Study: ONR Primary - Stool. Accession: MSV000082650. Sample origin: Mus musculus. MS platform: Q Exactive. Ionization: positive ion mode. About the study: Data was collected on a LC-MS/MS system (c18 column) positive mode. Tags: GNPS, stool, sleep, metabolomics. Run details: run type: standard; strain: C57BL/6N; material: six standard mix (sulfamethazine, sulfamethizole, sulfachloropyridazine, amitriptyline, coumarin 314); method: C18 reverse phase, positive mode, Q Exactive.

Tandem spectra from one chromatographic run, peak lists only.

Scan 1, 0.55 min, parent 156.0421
156.042; 1.00 / 72.937; 0.24 / 113.964; 0.21 / 74.097; 0.19 / 130.063; 0.08 / 131.974; 0.07 / 115.964; 0.06 / 114.964; 0.06 / 90.948; 0.06 / 132.977; 0.04 / 73.938; 0.04

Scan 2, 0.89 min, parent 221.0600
221.059; 1.00 / 186.090; 0.40 / 90.976; 0.10 / 166.201; 0.09 / 185.083; 0.07 / 117.908; 0.07 / 72.028; 0.05

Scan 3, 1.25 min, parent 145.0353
122.019; 1.00 / 84.960; 0.12 / 97.008; 0.10

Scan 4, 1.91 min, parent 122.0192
122.019; 1.00 / 97.008; 0.25 / 116.966; 0.03 / 78.997; 0.03 / 99.003; 0.02 / 104.009; 0.02

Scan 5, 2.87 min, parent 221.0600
221.059; 1.00 / 186.090; 0.49 / 185.082; 0.16 / 108.068; 0.05

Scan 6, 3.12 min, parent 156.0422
156.042; 1.00 / 72.937; 0.31 / 113.964; 0.28 / 74.097; 0.16 / 131.974; 0.12 / 115.964; 0.11 / 90.948; 0.11 / 114.966; 0.05 / 130.063; 0.04 / 73.938; 0.03 / 74.938; 0.03 / 56.965; 0.03 / 89.055; 0.02

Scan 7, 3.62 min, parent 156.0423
156.042; 1.00 / 113.964; 0.42 / 72.937; 0.32 / 74.097; 0.21 / 131.974; 0.14 / 114.965; 0.06 / 130.063; 0.06 / 115.964; 0.06 / 90.948; 0.05 / 132.977; 0.04 / 134.012; 0.04 / 97.991; 0.04 / 74.938; 0.04 / 91.912; 0.03

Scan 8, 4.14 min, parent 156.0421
156.042; 1.00 / 113.964; 0.38 / 72.937; 0.25 / 74.097; 0.15 / 90.948; 0.13 / 115.964; 0.13 / 131.974; 0.11 / 56.965; 0.06 / 114.966; 0.06 / 130.063; 0.04 / 74.938; 0.04 / 133.974; 0.04 / 134.012; 0.04 / 73.938; 0.03

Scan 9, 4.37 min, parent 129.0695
129.070; 1.00 / 55.935; 0.21 / 88.953; 0.18 / 72.937; 0.05

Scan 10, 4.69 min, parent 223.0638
223.064; 1.00 / 176.981; 0.28 / 198.803; 0.23 / 61.988; 0.17 / 50.016; 0.15

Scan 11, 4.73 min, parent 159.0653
102.091; 1.00 / 117.959; 0.30 / 90.976; 0.20 / 76.933; 0.17 / 159.066; 0.12 / 69.991; 0.12 / 116.883; 0.11

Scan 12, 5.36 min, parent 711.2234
398.091; 1.00 / 416.102; 0.22 / 316.085; 0.15

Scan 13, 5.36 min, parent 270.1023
270.102; 1.00 / 214.113; 0.10 / 213.110; 0.09 / 185.115; 0.04 / 212.107; 0.04 / 186.119; 0.03 / 184.112; 0.02 / 242.108; 0.01

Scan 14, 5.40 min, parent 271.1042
271.104; 1.00 / 84.960; 0.16 / 192.910; 0.13 / 214.113; 0.12 / 221.096; 0.10 / 53.006; 0.09

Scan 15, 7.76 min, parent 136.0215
136.022; 1.00 / 109.076; 0.04 / 54.030; 0.02

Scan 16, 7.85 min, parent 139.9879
116.972; 1.00 / 74.097; 0.41 / 57.935; 0.17 / 98.961; 0.08

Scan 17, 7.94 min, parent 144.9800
121.966; 1.00 / 62.929; 0.18 / 103.956; 0.13

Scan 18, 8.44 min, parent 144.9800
121.966; 1.00 / 62.929; 0.19 / 103.956; 0.13 / 144.982; 0.04

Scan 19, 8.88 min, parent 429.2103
429.211; 1.00 / 317.084; 0.52 / 204.960; 0.11 / 326.034; 0.06 / 204.979; 0.06

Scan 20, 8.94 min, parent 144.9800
121.966; 1.00 / 62.929; 0.20 / 103.956; 0.14

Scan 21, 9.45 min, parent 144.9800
121.966; 1.00 / 62.929; 0.16 / 103.956; 0.14

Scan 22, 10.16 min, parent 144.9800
121.966; 1.00 / 62.929; 0.22 / 103.956; 0.16 / 120.965; 0.05

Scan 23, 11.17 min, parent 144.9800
121.966; 1.00 / 62.929; 0.23 / 103.955; 0.15

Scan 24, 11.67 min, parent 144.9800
121.966; 1.00 / 62.929; 0.16 / 103.956; 0.15

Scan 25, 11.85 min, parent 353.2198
230.140; 1.00 / 124.087; 0.20 / 148.087; 0.18 / 231.143; 0.05

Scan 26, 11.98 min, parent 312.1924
248.900; 1.00 / 266.911; 0.56 / 192.911; 0.44 / 84.960; 0.41 / 174.900; 0.25 / 220.906; 0.25 / 238.917; 0.15 / 230.141; 0.15 / 312.193; 0.14 / 254.140; 0.13 / 210.922; 0.07 / 271.167; 0.07 / 230.891; 0.06 / 148.086; 0.06

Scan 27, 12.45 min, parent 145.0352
122.019; 1.00 / 121.966; 0.14 / 84.960; 0.12 / 97.008; 0.07 / 104.009; 0.04
